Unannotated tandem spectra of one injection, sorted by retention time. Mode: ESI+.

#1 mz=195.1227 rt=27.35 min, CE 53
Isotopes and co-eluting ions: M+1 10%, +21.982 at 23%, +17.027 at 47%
        m/z  Intensität
    58.4584         778
    73.3580         791
    74.3751         764
    89.0595         999

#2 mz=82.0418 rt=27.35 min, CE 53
        m/z  Intensität
    54.0339         276
    55.0375         999
    68.8863         267
    73.0739         285

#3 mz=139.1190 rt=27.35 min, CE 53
        m/z  Intensität
    92.0049         502
    93.3325         447
   105.7592         495
   107.7469         445
   121.0402         999

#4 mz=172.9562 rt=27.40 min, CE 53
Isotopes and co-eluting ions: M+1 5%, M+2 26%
        m/z  Intensität
   116.1160         999
   142.7060         949

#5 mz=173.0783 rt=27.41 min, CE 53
        m/z  Intensität
    62.4902         631
    65.5528         837
    74.4273         736
   100.6759         715
   113.5542         719
   124.3594         797
   125.2695         918
   128.4214         681
   165.6091         799
   173.0781         999

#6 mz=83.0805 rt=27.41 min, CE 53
        m/z  Intensität
    50.0830         869
    69.6498         999

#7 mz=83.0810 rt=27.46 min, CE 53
        m/z  Intensität
    56.0498         557
    59.0296         304
    74.0964         999

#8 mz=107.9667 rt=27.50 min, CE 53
        m/z  Intensität
    51.8315         699
    58.8218         792
    63.1477         786
    67.0417         929
    69.3998         999
    79.3489         893
    90.7247         865

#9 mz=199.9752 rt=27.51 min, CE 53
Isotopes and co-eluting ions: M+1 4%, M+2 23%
        m/z  Intensität
    75.1829         679
    75.3583         673
    82.0850         785
    84.5646         821
    85.3117         781
    92.0023         999
   177.5405         822

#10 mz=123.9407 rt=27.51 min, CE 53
        m/z  Intensität
    77.0518         494
    77.0914         999
    92.0050         958

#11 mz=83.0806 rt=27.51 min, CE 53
        m/z  Intensität
    51.0846         796
    57.2903         999

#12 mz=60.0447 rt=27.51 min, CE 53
        m/z  Intensität
    60.0447          30
    60.0559           8
    60.0811         999

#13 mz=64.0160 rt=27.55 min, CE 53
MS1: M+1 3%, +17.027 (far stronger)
        m/z  Intensität
    64.0183         999

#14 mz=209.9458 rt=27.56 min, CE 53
        m/z  Intensität
   100.3748         956
   106.3328         741
   129.3615         999
   141.4621         835
   155.9155         819
   173.6464         819
   181.9787         894

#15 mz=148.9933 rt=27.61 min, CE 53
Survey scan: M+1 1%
        m/z  Intensität
    72.8400         879
    79.6871         794
    87.3730         817
    92.0013         812
   115.8685         999
   120.6307         933

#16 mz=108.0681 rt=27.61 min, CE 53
        m/z  Intensität
    55.8951         791
    56.0204         666
    58.9929         730
    61.9975         757
    65.0241         706
    65.9038         696
    68.9983         788
    82.1045         644
    86.9193         797
    86.9484         792
    90.9426         862
    91.8785         698
    92.0044         999
    96.0475         919
    98.0803         795
    98.9288         794
    99.8861         691
   103.8520         839

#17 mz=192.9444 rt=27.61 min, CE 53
        m/z  Intensität
    50.2925         770
    51.8050         818
    59.9601         966
    65.4020         792
    91.8760         910
    92.0039         999
   106.3703         821
   133.2951         885

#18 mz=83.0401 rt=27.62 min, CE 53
        m/z  Intensität
    52.0089         960
    53.2650         854
    80.5300         999

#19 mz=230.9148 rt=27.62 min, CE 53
        m/z  Intensität
    57.7191         897
    67.3405         807
    69.9269         672
    71.3212         740
    71.7955         880
    86.4220         892
    87.4595         837
    87.9770         846
   144.1401         834
   172.4546         787
   188.5142         999

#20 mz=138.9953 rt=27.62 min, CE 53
        m/z  Intensität
    61.9530         600
    92.0024         999
    92.1101         811
   121.0396         974

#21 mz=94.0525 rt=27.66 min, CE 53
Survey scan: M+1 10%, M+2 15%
        m/z  Intensität
    52.0185         999
    58.5498         401
    94.0526         632

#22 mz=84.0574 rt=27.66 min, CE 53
        m/z  Intensität
    66.0745         826
    72.4927         898
    73.5153         999

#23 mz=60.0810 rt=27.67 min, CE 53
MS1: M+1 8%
        m/z  Intensität
    60.0447          45
    60.0559          16
    60.0811         999

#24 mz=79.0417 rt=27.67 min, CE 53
        m/z  Intensität
    52.0186         999
    52.5445          54
    56.1122          52
    58.3348          45
    60.6072          49
    71.6269          46
    79.0417         147

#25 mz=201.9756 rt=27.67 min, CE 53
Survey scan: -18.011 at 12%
        m/z  Intensität
    56.3226         425
    77.2117         490
    79.0565         553
    81.8650         477
    92.0031         999
    95.9001         573

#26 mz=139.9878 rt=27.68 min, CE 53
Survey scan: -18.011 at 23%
        m/z  Intensität
    70.9442         479
    80.0202         447
    92.0033         999
   100.0843         550
   103.0710         480

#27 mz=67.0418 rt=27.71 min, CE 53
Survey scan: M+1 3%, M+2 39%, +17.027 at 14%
        m/z  Intensität
    54.2426         999
    55.9330         968

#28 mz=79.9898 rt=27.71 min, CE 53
        m/z  Intensität
    53.0222         999
    55.8450         893

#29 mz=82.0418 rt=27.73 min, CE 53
        m/z  Intensität
    55.0376         999
    55.6748         366
    78.6813         376

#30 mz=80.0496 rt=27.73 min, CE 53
        m/z  Intensität
    53.0221         999
    80.0495         735

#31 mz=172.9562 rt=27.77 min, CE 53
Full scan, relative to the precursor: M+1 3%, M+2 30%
        m/z  Intensität
    54.4482         785
    54.8291         800
    59.1148         838
    80.0747         831
   121.4121         925
   145.9487         999

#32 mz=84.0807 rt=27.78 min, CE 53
        m/z  Intensität
    84.0446         496
    84.0638         615
    84.0809         999

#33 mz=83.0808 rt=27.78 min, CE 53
        m/z  Intensität
    50.3971         999
    50.9588         815
    61.5599         885
    67.0871         764
    68.8398         787

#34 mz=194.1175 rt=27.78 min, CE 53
        m/z  Intensität
    60.9325         213
    71.0968         194
    84.0541         208
    86.0712         205
    92.0026         398
    95.0491         259
   101.9960         277
   107.0492         740
   135.0437         702
   149.0595         300
   194.1181         999

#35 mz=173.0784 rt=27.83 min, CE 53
        m/z  Intensität
    50.0235         411
    75.0244         438
    92.0035         574
   134.1253         574
   173.0788         999

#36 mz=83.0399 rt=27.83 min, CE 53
        m/z  Intensität
    56.0498         481
    72.1876         540
    74.0965         999
    77.3608         407
    78.6502         483

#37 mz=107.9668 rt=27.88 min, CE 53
        m/z  Intensität
    52.3453         733
    52.8810         718
    65.6174         736
    78.7422         791
    92.0019         999

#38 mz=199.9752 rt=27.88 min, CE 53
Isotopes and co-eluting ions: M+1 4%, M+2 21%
        m/z  Intensität
    53.5593         772
    56.2743         863
    77.3257         999
    80.9959         771
   101.3491         947
   164.4356         966

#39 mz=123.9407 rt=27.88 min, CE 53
        m/z  Intensität
    51.0707         425
    73.9601         475
    92.0005         999

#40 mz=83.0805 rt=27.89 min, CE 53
        m/z  Intensität
    62.3016         999

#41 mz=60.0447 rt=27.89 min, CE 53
        m/z  Intensität
    60.0448          54
    60.0560          26
    60.0811         999

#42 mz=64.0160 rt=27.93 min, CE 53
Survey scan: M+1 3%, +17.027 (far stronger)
        m/z  Intensität
    56.1307         211
    59.6965         278
    64.0183         999

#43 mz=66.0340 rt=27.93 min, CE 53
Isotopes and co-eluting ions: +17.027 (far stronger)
        m/z  Intensität
    50.5679          26
    60.4391          27
    66.0341         999

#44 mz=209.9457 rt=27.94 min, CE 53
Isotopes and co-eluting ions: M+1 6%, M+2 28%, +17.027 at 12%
        m/z  Intensität
    56.8556         885
    58.6895         820
    65.2807         881
    76.2895         875
    77.0627         821
    79.5757         999
    81.2377         865
   115.5037         894
   170.8764         999

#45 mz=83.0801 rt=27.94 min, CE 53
        m/z  Intensität
    52.4933         816
    62.2329         848
    67.4850         844
    78.8036         999

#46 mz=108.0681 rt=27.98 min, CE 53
        m/z  Intensität
    50.7855         852
    62.8396         942
    85.4789         902
    86.6874         911
    86.9362         999
    87.7600         875

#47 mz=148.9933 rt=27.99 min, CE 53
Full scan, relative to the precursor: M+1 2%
        m/z  Intensität
    54.1445         715
    63.8630         839
    73.9656         756
    88.5371         767
    98.5538         833
   107.9666         999
   112.3788         813
   124.4448         864
   132.3633         926
   147.4153         848

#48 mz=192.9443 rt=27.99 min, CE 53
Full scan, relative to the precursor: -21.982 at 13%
        m/z  Intensität
    50.2485         999
    52.0594         778
    82.6150         950
    91.2939         976
   102.1718         962

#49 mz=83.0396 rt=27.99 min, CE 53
        m/z  Intensität
    54.7564         705
    59.5282         999
    60.7862         714
    65.6823         842
    73.9009         771

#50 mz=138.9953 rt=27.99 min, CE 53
        m/z  Intensität
    67.9411         564
    88.8861         549
    92.0012         856
   121.0399         999
   127.0319         655

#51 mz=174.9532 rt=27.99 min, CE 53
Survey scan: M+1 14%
        m/z  Intensität
    51.1987         805
    52.7390         776
    94.3760         919
    96.7247         885
    97.3726         999
   109.1690         959

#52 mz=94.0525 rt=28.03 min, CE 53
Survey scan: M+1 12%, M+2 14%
        m/z  Intensität
    52.0186         944
    53.0264         849
    69.0500         613
    94.0520         999

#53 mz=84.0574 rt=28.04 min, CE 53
        m/z  Intensität
    83.2483         363
    84.0811         999

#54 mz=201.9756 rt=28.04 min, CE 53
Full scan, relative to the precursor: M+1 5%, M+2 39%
        m/z  Intensität
    50.2151         784
    57.8085         751
    70.6739         824
    76.4448         844
    83.2896         939
   104.6466         983
   111.1403         834
   150.3830         999

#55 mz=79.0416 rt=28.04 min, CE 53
        m/z  Intensität
    52.0186         999
    64.6083          45
    69.4762          45
    70.5846          46
    76.3368          48
    79.0418          71

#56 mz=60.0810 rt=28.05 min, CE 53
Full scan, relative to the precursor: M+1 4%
        m/z  Intensität
    60.0448          68
    60.0559          15
    60.0811         999

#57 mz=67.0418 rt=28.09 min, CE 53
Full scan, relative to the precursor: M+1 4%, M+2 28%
        m/z  Intensität
    54.1317         506
    67.0418         999

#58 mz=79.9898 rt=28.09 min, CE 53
        m/z  Intensität
    50.6122         812
    56.7339         898
    63.9352         944
    74.7708         966
    76.1377         999

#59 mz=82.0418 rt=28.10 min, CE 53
        m/z  Intensität
    52.9920         394
    53.9977         511
    55.0375         999

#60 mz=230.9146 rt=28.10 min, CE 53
        m/z  Intensität
    51.0877         662
    53.0932         688
    56.3088         762
    57.8331         715
   100.7735         838
   119.3559         890
   123.7746         850
   135.5866         859
   161.3684         993
   195.0327         999
   209.7650         833

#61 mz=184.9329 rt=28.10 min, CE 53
        m/z  Intensität
    52.2140         420
    53.5783         491
    72.4908         500
    92.0027         999
   161.2106         611

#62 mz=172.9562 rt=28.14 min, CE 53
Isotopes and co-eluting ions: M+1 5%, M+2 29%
        m/z  Intensität
    62.0764         858
   117.0607         855
   117.9159         999

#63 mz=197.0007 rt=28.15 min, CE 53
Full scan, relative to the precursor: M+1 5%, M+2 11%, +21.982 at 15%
        m/z  Intensität
    51.4490         713
    66.6417         706
    72.9373         999
    79.9684         756
    87.8102         876
   108.4174         766
   109.0163         763
   111.3325         813
   130.1983         871
   169.6368         852

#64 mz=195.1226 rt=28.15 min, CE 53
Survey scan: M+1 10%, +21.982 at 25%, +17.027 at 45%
        m/z  Intensität
    50.7437         534
    55.7233         619
    57.1932         546
    89.0596         999

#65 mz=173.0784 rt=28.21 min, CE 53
        m/z  Intensität
    51.9747         363
    67.0229         421
    92.0021         753
   127.9150         415
   129.0631         422
   173.0789         999

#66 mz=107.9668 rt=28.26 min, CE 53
        m/z  Intensität
    51.0884         446
    56.5421         468
    67.0417         626
    75.8182         550
    84.8392         651
    92.0028         999

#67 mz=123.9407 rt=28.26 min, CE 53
        m/z  Intensität
    53.0180         741
    77.0914         786
    83.0605         712
    92.0048         999
    95.9426         644
    99.0963         705
   121.1095         697

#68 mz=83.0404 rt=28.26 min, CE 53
        m/z  Intensität
    71.3535         999
    78.5061         948

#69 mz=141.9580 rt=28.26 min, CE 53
        m/z  Intensität
    63.8396         522
    67.3023         686
    92.0028         748
   100.0759         839
   101.0791         999
   110.7256         622

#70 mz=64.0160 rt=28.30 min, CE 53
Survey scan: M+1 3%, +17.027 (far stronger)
        m/z  Intensität
    64.0184         999

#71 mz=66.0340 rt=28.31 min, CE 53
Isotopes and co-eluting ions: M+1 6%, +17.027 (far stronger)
        m/z  Intensität
    66.0340         999

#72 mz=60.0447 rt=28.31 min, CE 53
        m/z  Intensität
    60.0446          61
    60.0559          24
    60.0811         999

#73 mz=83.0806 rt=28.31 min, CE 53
        m/z  Intensität
    59.9804         999

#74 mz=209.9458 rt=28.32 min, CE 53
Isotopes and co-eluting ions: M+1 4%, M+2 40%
        m/z  Intensität
    58.5467         757
    76.1429         999
    78.7119         743
   105.1815         792

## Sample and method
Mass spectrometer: Thermo Q Exactive Orbitrap
This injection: run type: blank
Title: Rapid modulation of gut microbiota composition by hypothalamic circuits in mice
